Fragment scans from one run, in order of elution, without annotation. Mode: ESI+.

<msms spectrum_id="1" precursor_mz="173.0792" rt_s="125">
<mzs>87.0452 97.0620 114.0898 115.0111 115.1156 116.9833 126.9767 130.0986 132.0036 143.9999 144.9738 149.9447 150.0137 154.9648 155.1034 155.1331 160.9919 173.0790</mzs>
<intensities>14 15 16 19 9 14 9 16 16 20 15 15 30 15 13 15 9 100</intensities>
</msms>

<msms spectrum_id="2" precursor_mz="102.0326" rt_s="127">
<mzs>79.0175 79.0782 79.1053 83.9057 88.0236 91.0316 97.0293</mzs>
<intensities>61 3 4 2 100 19 26</intensities>
</msms>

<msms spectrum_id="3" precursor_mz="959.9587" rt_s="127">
<mzs>172.0977 212.0902 259.9397 267.1598 272.9477 361.9842 441.1270 447.7746 474.4854 535.1935 558.8845 616.2409 646.0428 707.3401 740.4174 789.9913 827.5379 835.5070 940.9566 950.4579 957.9860 959.9659</mzs>
<intensities>37 39 52 49 35 32 40 38 32 38 44 33 78 34 42 36 43 34 38 38 35 100</intensities>
</msms>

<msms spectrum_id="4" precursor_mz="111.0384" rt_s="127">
<mzs>77.9981 87.0044 88.0249 97.0287 99.0108 109.0624</mzs>
<intensities>36 45 77 94 100 56</intensities>
</msms>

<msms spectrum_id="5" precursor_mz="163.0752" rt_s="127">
<mzs>80.9438 97.9887 99.0405 105.0340 117.9832 121.0151 121.9705 130.9891 139.9819 140.1079 140.9847 141.9780 143.9997 157.9915 163.0733</mzs>
<intensities>21 33 32 93 25 4 37 41 75 23 24 26 24 23 100</intensities>
</msms>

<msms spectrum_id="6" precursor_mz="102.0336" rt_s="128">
<mzs>79.0171 84.9585 88.0232 97.0287 97.9926 100.0331</mzs>
<intensities>92 30 100 69 18 40</intensities>
</msms>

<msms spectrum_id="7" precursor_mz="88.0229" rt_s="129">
<mzs>75.0450 88.0236</mzs>
<intensities>4 100</intensities>
</msms>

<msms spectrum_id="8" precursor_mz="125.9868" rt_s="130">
<mzs>84.9397 84.9595 91.0069 91.0524 94.0226 94.0573 95.1092 110.9956 114.0239 125.9884</mzs>
<intensities>18 100 42 7 20 19 14 32 42 41</intensities>
</msms>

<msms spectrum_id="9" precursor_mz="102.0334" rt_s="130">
<mzs>79.0181 81.5190 87.7943 88.0236 88.4158 88.5347 88.6384 89.3567 90.5259 92.9461 99.5307</mzs>
<intensities>60 46 20 42 11 26 12 16 49 9 100</intensities>
</msms>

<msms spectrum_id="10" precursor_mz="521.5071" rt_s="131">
<mzs>95.0084 143.9964 181.0531 233.0913 247.0852 256.9862 319.9822 321.2139 337.1028 339.2262 341.2395 358.9304 365.1381 370.9050 378.2119 408.1644 422.9694 435.0721 491.8299 498.4942 507.4983 508.5080</mzs>
<intensities>41 32 30 49 29 34 44 33 32 28 33 48 31 35 30 33 42 33 32 100 61 55</intensities>
</msms>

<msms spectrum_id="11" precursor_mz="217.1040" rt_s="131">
<mzs>84.9599 105.0328 107.0412 126.0911 155.1059 158.0014 158.0914 162.0102 170.0408 171.9986 174.9919 177.9871 183.0990 183.1091 190.0027 190.0274 191.0153 194.0194 195.9600 198.9998 212.9510 217.1056</mzs>
<intensities>6 6 10 8 11 10 10 9 7 8 10 8 9 13 8 9 8 13 12 8 10 100</intensities>
</msms>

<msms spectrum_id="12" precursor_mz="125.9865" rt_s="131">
<mzs>84.9575 85.9560 95.0181 102.9698 118.9852 120.9800</mzs>
<intensities>100 31 11 30 39 37</intensities>
</msms>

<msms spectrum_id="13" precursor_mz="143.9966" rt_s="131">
<mzs>84.0510 84.9583 97.1031 102.8699 102.9687 103.0373 104.0042 106.9466 121.9661 122.0197 125.9868 126.0174 126.9677 134.0191 139.9761 142.0159 143.9935</mzs>
<intensities>47 85 95 58 76 41 25 60 81 44 45 37 49 55 35 13 100</intensities>
</msms>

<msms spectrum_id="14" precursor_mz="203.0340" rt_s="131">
<mzs>84.9544 86.0611 87.0322 97.9415 97.9907 116.9983 120.9713 124.9661 130.0906 143.9958 144.0990 144.9915 147.0013 162.0072 165.9794 165.9973 181.0558 183.1754 191.9534</mzs>
<intensities>55 41 43 55 34 61 51 21 52 61 96 60 53 100 25 54 22 52 74</intensities>
</msms>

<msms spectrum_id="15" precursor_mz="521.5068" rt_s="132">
<mzs>133.0679 153.0673 167.9395 228.0467 229.9180 235.0838 252.8248 288.8623 311.2475 322.6586 336.9852 410.4853 437.9840 442.4732 449.2103 453.9592 458.1072 480.4850 490.9176 498.4910 507.4979 516.4970</mzs>
<intensities>25 30 22 26 29 29 26 33 24 24 30 37 24 29 23 39 23 36 28 100 55 29</intensities>
</msms>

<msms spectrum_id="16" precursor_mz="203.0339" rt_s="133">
<mzs>98.9851 101.0630 116.0005 119.0850 126.0799 127.9824 130.0968 143.9974 144.1041 144.9930 148.0348 158.0039 162.0063 163.0062 163.9671 173.0249 176.9699 178.9725 178.9958 189.1376 190.1013 196.9967</mzs>
<intensities>32 30 28 27 26 34 36 100 37 26 23 64 35 28 30 29 27 23 30 30 46 32</intensities>
</msms>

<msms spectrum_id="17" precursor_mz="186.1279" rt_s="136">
<mzs>115.0388 127.1066 138.0866 141.9803 143.9977 145.1030 153.9738 154.9077 161.9721 162.0049 162.0379 163.1128 163.9365 165.8692 172.0742 172.1002 179.9605</mzs>
<intensities>48 42 4 16 100 46 35 11 41 57 35 58 49 29 40 45 44</intensities>
</msms>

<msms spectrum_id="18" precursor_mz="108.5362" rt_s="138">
<mzs>87.0046 88.0236 95.0122 97.0302 100.0322 106.0315</mzs>
<intensities>60 36 7 100 44 17</intensities>
</msms>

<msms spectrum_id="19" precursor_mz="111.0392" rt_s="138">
<mzs>77.9981 79.0182 87.0053 87.0804 88.0254 96.0109 97.0307 100.9131 108.0163</mzs>
<intensities>39 44 100 6 28 35 67 4 32</intensities>
</msms>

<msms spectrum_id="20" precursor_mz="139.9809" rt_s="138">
<mzs>79.0198 82.0232 97.0306 100.9910 116.9639 121.9705 126.0456 126.9587</mzs>
<intensities>28 60 61 40 20 54 100 38</intensities>
</msms>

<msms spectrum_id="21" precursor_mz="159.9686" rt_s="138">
<mzs>97.9660 97.9886 114.0918 124.0454 126.0463 133.8994 134.0052 137.0070 137.9838 139.0508 141.0885 141.9579 150.0396 150.0567 155.0389 157.9739 159.9679</mzs>
<intensities>42 42 28 47 65 70 53 34 18 42 56 27 57 56 27 17 100</intensities>
</msms>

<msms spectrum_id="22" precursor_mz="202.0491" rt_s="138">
<mzs>84.0916 84.9598 87.0321 101.0230 101.9443 115.9761 130.0804 131.9807 135.0476 141.0555 143.9906 149.0938 162.0126 172.0846 178.0957 178.9963 179.0362 183.1700 184.9691 191.0372 200.1906 202.0482</mzs>
<intensities>40 36 45 33 32 75 34 29 47 40 29 34 32 31 34 28 29 25 27 39 27 100</intensities>
</msms>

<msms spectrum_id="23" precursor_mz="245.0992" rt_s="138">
<mzs>87.0433 112.9881 128.9874 140.9952 172.1002 176.9276 185.0394 186.1093 186.1472 189.1348 204.0265 204.0517 204.9245 205.9419 210.9652 211.8035 214.1450 217.1551 222.0903 227.0300 228.1337 245.1003</mzs>
<intensities>44 33 34 36 29 25 31 27 29 10 29 27 32 18 21 18 43 26 18 26 34 100</intensities>
</msms>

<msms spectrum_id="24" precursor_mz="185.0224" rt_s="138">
<mzs>97.9926 98.9732 100.9910 101.9885 105.0347 116.9682 125.9900 143.1649 143.9962 144.9953 153.9540 162.0040 163.0315 163.1145 164.1198 167.9962 173.1216 180.0224 181.8404 181.9450</mzs>
<intensities>43 25 34 44 39 43 100 4 73 33 51 44 55 82 11 55 41 50 17 32</intensities>
</msms>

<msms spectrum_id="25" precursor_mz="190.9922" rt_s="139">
<mzs>87.0451 108.0803 108.9419 120.9734 128.9513 130.0862 131.0846 139.9808 140.9776 146.0458 147.0157 149.9641 154.8261 157.1030 162.0657 163.0874 164.1173 166.9798 167.9760 168.9716 169.9733 177.1127</mzs>
<intensities>16 16 14 13 18 25 13 14 15 14 22 23 16 17 17 17 13 24 100 14 20 15</intensities>
</msms>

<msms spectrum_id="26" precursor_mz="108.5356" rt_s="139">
<mzs>79.0163 87.0080 97.0276 98.0123</mzs>
<intensities>75 56 100 73</intensities>
</msms>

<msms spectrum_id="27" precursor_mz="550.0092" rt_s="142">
<mzs>109.9674 115.9576 133.9731 249.0078 249.8996 271.8794 286.0578 337.1000 337.6973 404.9973 433.9306 488.9461 489.2231 509.9839 511.4668 519.0076 519.5016 519.9912 526.9958 527.5170 531.5247 545.9546</mzs>
<intensities>51 53 60 67 79 58 51 90 53 61 54 63 54 58 57 100 67 62 77 56 68 54</intensities>
</msms>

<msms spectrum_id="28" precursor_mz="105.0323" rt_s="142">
<mzs>77.0388 88.0236 97.0267 105.0335</mzs>
<intensities>62 49 35 100</intensities>
</msms>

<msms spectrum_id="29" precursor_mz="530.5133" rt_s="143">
<mzs>149.0574 153.0058 207.9240 233.9968 251.0922 258.9885 261.0178 310.0106 338.1066 371.1386 377.7675 433.9573 454.9934 455.0274 466.9583 467.0829 492.7210 493.9266 511.0083 518.9961 520.0230 522.5242</mzs>
<intensities>37 40 40 34 47 36 38 33 32 29 31 36 53 41 30 37 36 48 91 100 34 33</intensities>
</msms>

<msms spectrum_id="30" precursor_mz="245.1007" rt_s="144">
<mzs>98.0930 128.1084 153.0870 158.9927 170.8403 172.1290 179.0018 181.9961 185.0450 187.9202 188.0592 198.9914 204.0030 204.9247 205.0095</mzs>
<intensities>89 77 66 92 25 72 100 75 54 70 59 66 90 59 85</intensities>
</msms>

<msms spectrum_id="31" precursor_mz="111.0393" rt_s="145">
<mzs>83.0827 88.0219 97.0286 99.0128 100.0283 100.1277 108.8839 109.0250</mzs>
<intensities>34 100 41 82 17 13 20 32</intensities>
</msms>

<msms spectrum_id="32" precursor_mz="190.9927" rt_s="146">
<mzs>105.0328 105.9762 108.9399 116.9661 125.9893 126.9677 129.9807 130.0864 131.0915 133.1069 143.9988 144.9834 149.9630 150.9421 150.9617 151.9624 154.9697 157.0258 157.1055 167.9777 168.9854 182.9979</mzs>
<intensities>40 28 29 32 29 40 31 69 23 30 73 23 68 28 33 31 31 27 31 100 33 25</intensities>
</msms>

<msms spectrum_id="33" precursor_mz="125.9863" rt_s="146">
<mzs>84.9589 85.9431 110.9752 114.0324 123.9060 125.9839</mzs>
<intensities>100 46 47 61 20 18</intensities>
</msms>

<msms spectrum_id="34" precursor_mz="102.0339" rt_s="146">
<mzs>77.0179 79.0189 84.9610 85.0254 88.0218 91.8777 97.0228</mzs>
<intensities>39 100 42 27 100 23 25</intensities>
</msms>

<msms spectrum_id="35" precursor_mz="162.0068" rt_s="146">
<mzs>97.9926 105.0326 106.9568 110.0175 114.9728 117.0521 120.9757 121.0260 121.9727 125.9817 137.9820 139.9795 140.0349 142.0609 143.9964 157.9939</mzs>
<intensities>88 58 67 58 63 75 68 75 100 55 63 66 58 58 49 53</intensities>
</msms>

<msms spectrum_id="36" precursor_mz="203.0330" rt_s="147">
<mzs>84.9684 95.0859 101.0550 130.0850 135.0522 143.9976 144.1014 144.9906 145.0073 160.9843 162.0046 171.9725 172.9883 178.9539 178.9991 180.0025 180.0224 189.1376 191.0455 193.0983 203.0307</mzs>
<intensities>76 90 49 54 82 66 97 79 54 69 84 81 70 66 69 100 94 84 95 75 61</intensities>
</msms>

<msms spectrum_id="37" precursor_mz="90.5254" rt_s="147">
<mzs>79.0161 88.0068 88.0228</mzs>
<intensities>40 30 100</intensities>
</msms>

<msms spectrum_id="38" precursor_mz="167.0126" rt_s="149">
<mzs>80.9419 84.9580 95.0839 98.9732 105.0307 108.0411 111.0794 124.0930 125.9874 139.9808 141.0555 142.9889 143.0293 143.9932 144.0846 146.0292 148.9700 151.0956 157.1080 163.0138 163.0316 164.0511</mzs>
<intensities>25 100 35 28 19 28 24 26 48 39 20 22 33 81 27 35 42 28 35 25 37 34</intensities>
</msms>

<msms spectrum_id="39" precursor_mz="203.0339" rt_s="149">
<mzs>87.0619 97.1011 97.9926 101.0590 101.9483 105.0653 111.9844 131.0869 133.0060 134.0951 142.0277 143.9959 144.9977 162.0054 163.0025 174.0594 179.1148 179.9499 179.9873 184.9746 185.0206 189.1322</mzs>
<intensities>63 63 56 92 82 92 84 68 55 65 61 58 52 93 84 87 63 56 100 55 56 75</intensities>
</msms>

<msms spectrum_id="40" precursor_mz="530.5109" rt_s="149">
<mzs>171.0196 201.0694 216.1163 239.1586 295.9678 313.2113 319.2180 324.2355 365.1419 375.1480 412.9098 436.5122 439.9542 442.9745 470.0695 471.0140 476.7096 484.3015 510.0020 510.2040 511.0127 511.5162</mzs>
<intensities>77 53 49 53 48 64 46 54 59 62 90 47 65 57 52 56 56 67 100 49 47 59</intensities>
</msms>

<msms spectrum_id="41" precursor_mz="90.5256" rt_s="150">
<mzs>79.0172 79.0531 87.0025 88.0236 88.1001 89.0113 89.0244</mzs>
<intensities>31 5 12 100 5 16 11</intensities>
</msms>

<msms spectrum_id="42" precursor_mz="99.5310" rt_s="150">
<mzs>79.0146 87.0006 88.0031 88.0226 98.0202</mzs>
<intensities>88 97 100 95 83</intensities>
</msms>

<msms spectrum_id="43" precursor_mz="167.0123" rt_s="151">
<mzs>84.9599 90.9500 106.0336 109.0727 113.0367 116.9639 125.0817 125.9862 126.9744 126.9924 128.0363 131.0732 139.0485 143.0365 143.9415 143.9961 144.9666 145.0154 148.9762 148.9803 149.9691 162.0067</mzs>
<intensities>80 41 38 48 41 35 43 100 32 21 23 24 41 38 41 79 42 39 29 38 42 25</intensities>
</msms>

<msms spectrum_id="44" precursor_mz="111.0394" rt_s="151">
<mzs>79.0199 87.0025 88.0240 90.0063 92.0302 97.0263 99.0141 99.0999 100.0343 100.9571 101.0150 101.0610 109.0271</mzs>
<intensities>27 52 52 34 33 100 50 22 32 12 23 18 24</intensities>
</msms>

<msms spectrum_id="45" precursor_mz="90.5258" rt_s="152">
<mzs>79.0171 79.0694 80.0341 87.0053 88.0223 88.0479 88.8725</mzs>
<intensities>38 6 15 31 100 4 3</intensities>
</msms>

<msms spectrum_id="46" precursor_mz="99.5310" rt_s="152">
<mzs>79.0181 87.0007 88.0245 92.0626 96.0110 97.0277</mzs>
<intensities>72 83 90 58 31 100</intensities>
</msms>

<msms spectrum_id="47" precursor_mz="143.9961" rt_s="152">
<mzs>84.0406 84.9601 84.9837 99.0504 102.0146 103.9566 104.0083 121.9622 125.9807 126.0018 131.9636</mzs>
<intensities>50 100 55 53 65 38 65 51 29 21 45</intensities>
</msms>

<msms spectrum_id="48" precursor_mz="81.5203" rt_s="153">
<mzs>79.0191</mzs>
<intensities>100</intensities>
</msms>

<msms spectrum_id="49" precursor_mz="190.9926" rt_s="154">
<mzs>84.9580 105.0307 105.9762 121.9683 130.0887 136.9465 139.9808 143.9176 144.9594 146.0170 148.9664 149.9650 159.0704 166.9835 167.9473 167.9777 168.0065 168.9769 179.1268 180.1367 187.9419 189.1267</mzs>
<intensities>24 23 20 19 43 23 23 23 27 23 20 27 28 71 31 100 36 31 30 32 21 34</intensities>
</msms>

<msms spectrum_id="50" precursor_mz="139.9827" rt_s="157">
<mzs>82.0244 97.0247 98.9535 98.9950 99.0445 120.9801 126.9700 129.0440 137.0070 139.9816</mzs>
<intensities>44 56 42 62 51 44 42 65 22 100</intensities>
</msms>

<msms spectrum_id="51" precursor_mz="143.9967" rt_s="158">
<mzs>79.0146 84.9604 85.9616 87.9994 97.1031 99.0464 121.9680 122.0122 125.9661 125.9885 131.9556 134.0468 140.9965</mzs>
<intensities>44 84 24 42 47 41 32 38 46 100 36 31 43</intensities>
</msms>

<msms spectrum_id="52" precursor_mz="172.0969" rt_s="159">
<mzs>84.9580 87.0452 88.0460 88.9516 98.9732 105.0368 112.9332 114.0876 116.9854 119.0850 130.0101 130.0804 132.0036 143.9582 149.9423 150.0104 151.0471 155.1068 157.9090 161.0348 172.0991</mzs>
<intensities>20 28 38 26 24 26 22 22 34 21 21 29 20 26 16 22 30 23 16 28 100</intensities>
</msms>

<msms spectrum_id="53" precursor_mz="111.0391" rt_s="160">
<mzs>77.9981 79.0184 87.0044 88.0238 89.0226 97.0299 98.0143 99.0109 109.0188</mzs>
<intensities>66 78 48 54 35 100 56 52 34</intensities>
</msms>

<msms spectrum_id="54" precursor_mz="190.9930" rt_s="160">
<mzs>84.9562 100.0264 101.9866 105.9620 121.9771 130.0857 131.0164 132.9006 139.0087 139.9796 143.0175 145.0194 148.1922 149.9669 154.9673 162.0052 166.9793 167.9747 168.9382 172.1369 178.0667 178.1304</mzs>
<intensities>30 27 25 25 23 48 19 23 24 28 25 27 36 41 31 21 54 100 26 23 33 25</intensities>
</msms>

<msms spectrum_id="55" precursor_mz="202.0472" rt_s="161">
<mzs>84.9562 97.1012 103.0797 107.0453 114.9707 128.9492 130.0034 138.9853 143.9964 144.0179 156.9910 159.9443 159.9697 162.0092 162.0355 177.1341 177.9898 178.1145 180.0215 181.1549 189.0366 202.0485</mzs>
<intensities>40 37 38 44 36 43 39 32 34 45 32 44 69 43 32 44 31 39 52 56 34 100</intensities>
</msms>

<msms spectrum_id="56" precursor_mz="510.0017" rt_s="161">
<mzs>162.0836 233.0763 254.1037 275.1677 295.1886 310.0317 311.0302 312.9195 321.9021 333.9302 337.1096 340.6743 346.2676 364.9218 381.8321 397.1180 422.4218 422.9491 433.1999 449.2569 470.0095 507.4775</mzs>
<intensities>41 51 54 41 56 45 69 46 51 49 100 52 65 76 50 55 56 45 49 46 59 48</intensities>
</msms>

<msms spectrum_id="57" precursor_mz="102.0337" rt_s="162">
<mzs>79.0182 79.0623 80.0857 84.9562 84.9690 85.0312 87.9770 88.0233 91.0259 97.0264 99.9005 100.0281</mzs>
<intensities>75 3 4 26 10 15 15 100 34 26 3 30</intensities>
</msms>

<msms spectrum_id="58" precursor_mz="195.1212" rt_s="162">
<mzs>89.0639 113.9390 127.0350 131.0278 131.9580 133.0854 135.1147 136.0685 137.0979 148.9725 154.0726 157.8016 166.0717 167.0416 171.9882 173.0145 175.0419 177.1129 179.0934 190.9632 191.1308 195.1216</mzs>
<intensities>50 37 49 46 37 90 36 35 29 50 37 57 50 57 28 47 42 30 100 31 50 36</intensities>
</msms>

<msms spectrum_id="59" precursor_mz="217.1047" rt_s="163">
<mzs>88.9532 105.0352 115.9984 131.1666 133.9685 139.9715 143.1103 144.0179 148.9846 153.1313 160.9894 175.0577 176.0112 176.1009 183.8919 184.1481 194.9455 197.0051 207.0591 217.1057</mzs>
<intensities>16 18 14 36 18 22 12 25 18 25 15 17 30 25 9 8 11 16 21 100</intensities>
</msms>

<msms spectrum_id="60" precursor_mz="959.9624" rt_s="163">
<mzs>115.0304 202.0348 252.1014 311.0231 341.9304 394.9497 412.7039 418.0120 425.1189 425.4510 442.4810 467.3795 470.5613 565.9523 601.9380 618.5975 714.1937 747.4997 878.5737 941.0107 941.6399 957.9897</mzs>
<intensities>78 89 55 56 76 84 62 68 54 67 77 76 100 62 68 72 61 57 55 87 55 56</intensities>
</msms>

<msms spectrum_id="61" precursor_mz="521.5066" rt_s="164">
<mzs>96.0110 146.9845 165.9539 223.0663 243.0764 264.0137 265.0938 296.0363 339.9774 345.0330 378.9935 395.4886 406.9163 424.7910 426.7849 489.5532 498.4976 499.0088 499.5010 507.4944 508.0089 514.4930</mzs>
<intensities>25 23 25 32 25 26 24 29 29 32 23 59 26 28 25 30 100 36 35 51 28 26</intensities>
</msms>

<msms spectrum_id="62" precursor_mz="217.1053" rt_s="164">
<mzs>92.9040 105.0333 115.9770 123.0422 125.9862 126.0442 127.0753 129.9801 132.9854 145.0816 149.0114 155.0688 162.0051 172.0873 180.9382 181.1014 183.0975 191.1445 194.9455 199.9490 210.9683 217.1039</mzs>
<intensities>7 12 9 7 11 14 11 9 7 11 9 10 11 8 13 13 10 13 14 10 12 100</intensities>
</msms>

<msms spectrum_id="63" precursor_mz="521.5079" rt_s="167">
<mzs>238.0745 242.9399 248.9136 250.9126 285.0531 295.8583 307.1116 309.1814 322.8086 337.1092 348.9845 377.9064 393.0158 403.9416 411.0211 490.7986 494.6734 498.4992 499.0004 502.4956 507.4937 511.0306</mzs>
<intensities>58 51 49 39 42 44 100 42 48 56 39 38 47 52 39 38 53 56 39 46 89 61</intensities>
</msms>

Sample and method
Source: Homo sapiens
MS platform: maXis (Bruker Daltonics maXis series)
Preparation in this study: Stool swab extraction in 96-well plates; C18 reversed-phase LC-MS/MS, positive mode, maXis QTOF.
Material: human stool
Project: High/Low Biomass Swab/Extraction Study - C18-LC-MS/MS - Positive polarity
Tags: HighBiomass, LowBiomass
Repository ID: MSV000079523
